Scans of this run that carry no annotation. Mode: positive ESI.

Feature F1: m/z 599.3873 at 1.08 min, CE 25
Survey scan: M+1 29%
#1 (102.091, 6%)
#2 (102.934, 6%)
#3 (184.170, 8%)
#4 (216.125, 6%)
#5 (298.202, 10%)
#6 (403.136, 6%)
#7 (451.489, 5%)
#8 (540.408, 6%)
#9 (547.755, 6%)
#10 (599.390, 100%)

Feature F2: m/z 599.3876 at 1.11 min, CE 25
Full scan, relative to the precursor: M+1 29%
#1 (102.091, 5%)
#2 (115.012, 4%)
#3 (144.949, 5%)
#4 (184.170, 5%)
#5 (186.201, 4%)
#6 (216.122, 10%)
#7 (223.101, 5%)
#8 (232.114, 5%)
#9 (262.254, 4%)
#10 (274.242, 5%)
#11 (298.202, 7%)
#12 (599.388, 100%)

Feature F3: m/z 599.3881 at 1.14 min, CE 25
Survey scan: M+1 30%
#1 (216.123, 11%)
#2 (234.791, 4%)
#3 (281.083, 4%)
#4 (328.371, 4%)
#5 (385.275, 5%)
#6 (444.422, 4%)
#7 (599.389, 100%)

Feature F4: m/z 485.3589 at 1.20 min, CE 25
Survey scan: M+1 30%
#1 (102.091, 14%)
#2 (144.899, 10%)
#3 (148.864, 14%)
#4 (178.815, 10%)
#5 (195.097, 11%)
#6 (201.161, 11%)
#7 (249.856, 12%)
#8 (355.362, 12%)
#9 (394.062, 13%)
#10 (420.996, 13%)
#11 (436.809, 11%)
#12 (485.358, 100%)

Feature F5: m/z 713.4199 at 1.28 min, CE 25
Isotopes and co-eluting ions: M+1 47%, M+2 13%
#1 (123.116, 3%)
#2 (141.058, 4%)
#3 (156.076, 3%)
#4 (167.968, 3%)
#5 (216.123, 35%)
#6 (237.886, 3%)
#7 (256.918, 3%)
#8 (298.202, 17%)
#9 (351.159, 4%)
#10 (479.348, 3%)
#11 (499.302, 12%)
#12 (546.592, 3%)
#13 (555.435, 3%)
#14 (636.704, 3%)
#15 (713.421, 100%)

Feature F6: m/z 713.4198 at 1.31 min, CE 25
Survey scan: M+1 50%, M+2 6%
#1 (123.116, 5%)
#2 (186.072, 2%)
#3 (216.122, 39%)
#4 (279.328, 2%)
#5 (281.195, 2%)
#6 (298.201, 23%)
#7 (300.711, 2%)
#8 (315.800, 3%)
#9 (331.836, 2%)
#10 (499.300, 18%)
#11 (500.297, 3%)
#12 (544.651, 3%)
#13 (591.708, 2%)
#14 (660.754, 3%)
#15 (713.420, 100%)

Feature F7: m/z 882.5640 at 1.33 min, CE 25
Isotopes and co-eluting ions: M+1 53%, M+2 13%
#1 (154.856, 6%)
#2 (197.209, 7%)
#3 (218.884, 6%)
#4 (329.306, 6%)
#5 (564.480, 7%)
#6 (689.957, 9%)
#7 (705.025, 6%)
#8 (705.101, 7%)
#9 (882.562, 100%)

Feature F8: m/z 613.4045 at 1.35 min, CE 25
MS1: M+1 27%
#1 (100.071, 10%)
#2 (110.954, 9%)
#3 (116.107, 14%)
#4 (224.811, 10%)
#5 (242.890, 9%)
#6 (247.212, 9%)
#7 (268.791, 9%)
#8 (312.873, 9%)
#9 (312.897, 8%)
#10 (441.772, 8%)
#11 (592.285, 8%)
#12 (613.403, 100%)

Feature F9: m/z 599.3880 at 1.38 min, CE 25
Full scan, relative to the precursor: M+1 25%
#1 (141.045, 4%)
#2 (162.915, 4%)
#3 (164.971, 5%)
#4 (184.170, 12%)
#5 (190.876, 4%)
#6 (216.122, 10%)
#7 (225.130, 4%)
#8 (244.089, 4%)
#9 (265.766, 4%)
#10 (298.200, 9%)
#11 (385.270, 8%)
#12 (586.055, 4%)
#13 (599.389, 100%)

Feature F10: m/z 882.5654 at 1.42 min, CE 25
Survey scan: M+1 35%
#1 (135.922, 9%)
#2 (139.083, 9%)
#3 (184.102, 8%)
#4 (205.038, 9%)
#5 (251.074, 9%)
#6 (354.321, 7%)
#7 (373.206, 8%)
#8 (398.784, 8%)
#9 (408.202, 10%)
#10 (515.437, 9%)
#11 (515.813, 10%)
#12 (526.334, 11%)
#13 (554.962, 8%)
#14 (556.113, 9%)
#15 (630.980, 8%)
#16 (743.954, 9%)
#17 (812.186, 8%)
#18 (882.565, 100%)

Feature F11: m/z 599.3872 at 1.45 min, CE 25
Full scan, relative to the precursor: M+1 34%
#1 (114.113, 7%)
#2 (142.160, 7%)
#3 (154.084, 7%)
#4 (155.129, 7%)
#5 (155.138, 6%)
#6 (216.124, 11%)
#7 (235.810, 7%)
#8 (294.357, 9%)
#9 (494.588, 8%)
#10 (503.085, 8%)
#11 (599.388, 100%)

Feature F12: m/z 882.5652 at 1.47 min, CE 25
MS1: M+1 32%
#1 (154.933, 10%)
#2 (187.867, 11%)
#3 (264.742, 10%)
#4 (312.207, 9%)
#5 (312.217, 9%)
#6 (848.213, 11%)
#7 (882.566, 100%)

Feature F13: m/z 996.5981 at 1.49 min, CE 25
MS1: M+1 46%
#1 (106.935, 20%)
#2 (127.094, 19%)
#3 (140.893, 19%)
#4 (255.080, 21%)
#5 (326.962, 20%)
#6 (518.552, 24%)
#7 (567.285, 18%)
#8 (794.329, 21%)
#9 (927.401, 20%)
#10 (996.601, 100%)

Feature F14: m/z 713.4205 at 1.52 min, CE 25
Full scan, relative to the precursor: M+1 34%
#1 (139.032, 12%)
#2 (216.123, 19%)
#3 (258.168, 13%)
#4 (292.090, 15%)
#5 (335.713, 14%)
#6 (342.760, 11%)
#7 (434.252, 12%)
#8 (434.290, 10%)
#9 (608.721, 13%)
#10 (662.796, 11%)
#11 (713.419, 100%)

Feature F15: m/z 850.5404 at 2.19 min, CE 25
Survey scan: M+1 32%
#1 (116.989, 15%)
#2 (240.305, 19%)
#3 (243.901, 17%)
#4 (253.054, 15%)
#5 (360.230, 18%)
#6 (378.462, 18%)
#7 (498.140, 17%)
#8 (558.072, 16%)
#9 (699.705, 15%)
#10 (768.464, 22%)
#11 (850.539, 100%)

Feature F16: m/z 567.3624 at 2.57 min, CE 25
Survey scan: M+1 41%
#1 (123.849, 13%)
#2 (132.990, 11%)
#3 (137.055, 12%)
#4 (151.860, 12%)
#5 (179.792, 13%)
#6 (196.209, 14%)
#7 (218.811, 13%)
#8 (279.279, 13%)
#9 (282.011, 13%)
#10 (282.344, 13%)
#11 (353.998, 15%)
#12 (368.821, 13%)
#13 (380.247, 12%)
#14 (413.464, 13%)
#15 (567.362, 100%)

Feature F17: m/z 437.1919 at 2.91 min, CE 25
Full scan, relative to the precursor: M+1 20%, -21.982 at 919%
#1 (108.191, 6%)
#2 (108.340, 7%)
#3 (119.824, 6%)
#4 (127.784, 8%)
#5 (135.671, 7%)
#6 (195.266, 7%)
#7 (204.178, 6%)
#8 (220.655, 8%)
#9 (340.553, 7%)
#10 (388.497, 7%)
#11 (437.194, 100%)

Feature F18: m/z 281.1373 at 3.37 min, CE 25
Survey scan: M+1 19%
#1 (107.084, 26%)
#2 (135.081, 44%)
#3 (161.206, 20%)
#4 (266.261, 18%)
#5 (281.138, 100%)

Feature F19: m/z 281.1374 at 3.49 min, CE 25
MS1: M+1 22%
#1 (133.160, 17%)
#2 (135.080, 69%)
#3 (138.878, 21%)
#4 (186.857, 19%)
#5 (234.265, 23%)
#6 (251.943, 16%)
#7 (256.819, 18%)
#8 (272.120, 17%)
#9 (272.186, 19%)
#10 (281.139, 100%)

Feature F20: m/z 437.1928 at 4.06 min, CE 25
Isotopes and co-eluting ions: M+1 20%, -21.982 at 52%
#1 (127.975, 9%)
#2 (150.934, 9%)
#3 (158.170, 12%)
#4 (269.821, 10%)
#5 (352.206, 9%)
#6 (426.519, 10%)
#7 (437.192, 100%)

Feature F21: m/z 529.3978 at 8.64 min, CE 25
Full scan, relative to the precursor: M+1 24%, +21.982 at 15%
#1 (184.073, 100%)
#2 (240.757, 5%)
#3 (347.014, 4%)
#4 (390.132, 5%)
#5 (529.399, 42%)

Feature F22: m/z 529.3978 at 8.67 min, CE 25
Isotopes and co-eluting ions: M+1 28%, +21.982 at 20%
#1 (184.073, 100%)
#2 (529.399, 42%)

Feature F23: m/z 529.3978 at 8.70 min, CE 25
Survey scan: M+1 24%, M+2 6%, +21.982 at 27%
#1 (184.073, 100%)
#2 (511.383, 4%)
#3 (529.398, 46%)

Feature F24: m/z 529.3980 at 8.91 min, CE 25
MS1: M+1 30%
#1 (105.980, 12%)
#2 (140.158, 13%)
#3 (143.087, 12%)
#4 (184.073, 100%)
#5 (247.812, 14%)
#6 (289.974, 18%)
#7 (298.124, 13%)
#8 (440.374, 12%)
#9 (458.917, 13%)
#10 (529.397, 36%)

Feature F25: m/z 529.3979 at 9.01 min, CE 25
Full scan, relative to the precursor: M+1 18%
#1 (104.106, 30%)
#2 (162.089, 8%)
#3 (184.073, 100%)
#4 (268.210, 9%)
#5 (277.238, 9%)
#6 (338.163, 9%)
#7 (364.396, 9%)
#8 (479.716, 8%)
#9 (508.045, 8%)
#10 (517.309, 9%)
#11 (529.399, 95%)

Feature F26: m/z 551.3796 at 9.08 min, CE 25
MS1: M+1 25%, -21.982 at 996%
#1 (104.107, 32%)
#2 (240.763, 5%)
#3 (289.869, 4%)
#4 (315.057, 5%)
#5 (325.162, 6%)
#6 (461.946, 6%)
#7 (491.984, 7%)
#8 (492.307, 49%)
#9 (493.313, 9%)
#10 (551.379, 100%)

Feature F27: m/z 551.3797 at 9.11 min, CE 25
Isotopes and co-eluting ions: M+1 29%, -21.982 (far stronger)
#1 (104.107, 41%)
#2 (124.938, 3%)
#3 (146.981, 6%)
#4 (163.059, 4%)
#5 (265.165, 3%)
#6 (492.306, 78%)
#7 (493.309, 6%)
#8 (527.740, 4%)
#9 (551.380, 100%)

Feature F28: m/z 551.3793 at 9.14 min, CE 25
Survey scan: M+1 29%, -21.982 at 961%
#1 (104.107, 45%)
#2 (146.981, 6%)
#3 (271.765, 3%)
#4 (346.333, 3%)
#5 (429.341, 3%)
#6 (491.301, 6%)
#7 (492.306, 66%)
#8 (493.309, 4%)
#9 (512.239, 3%)
#10 (551.379, 100%)

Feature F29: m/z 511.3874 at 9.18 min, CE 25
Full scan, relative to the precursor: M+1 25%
#1 (124.999, 1%)
#2 (163.015, 3%)
#3 (181.024, 1%)
#4 (184.073, 1%)
#5 (185.057, 1%)
#6 (316.333, 1%)
#7 (452.315, 5%)
#8 (453.313, 1%)
#9 (491.174, 1%)
#10 (511.388, 100%)

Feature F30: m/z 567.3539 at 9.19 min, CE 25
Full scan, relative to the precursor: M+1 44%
#1 (104.106, 38%)
#2 (110.942, 16%)
#3 (164.196, 15%)
#4 (331.307, 16%)
#5 (367.796, 16%)
#6 (422.485, 18%)
#7 (470.205, 23%)
#8 (484.884, 16%)
#9 (508.274, 28%)
#10 (567.355, 100%)

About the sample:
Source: Hevea pauciflora
MS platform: Thermo LTQ XL
Sample: material: latex; method: positive mode, reversed phase C18; chromatography: Reversed phase; CERI L-column3 C18 Metal-Free column (100 x 2mm, 2µm); sample source: Latex; species: H. pauciflora
Title: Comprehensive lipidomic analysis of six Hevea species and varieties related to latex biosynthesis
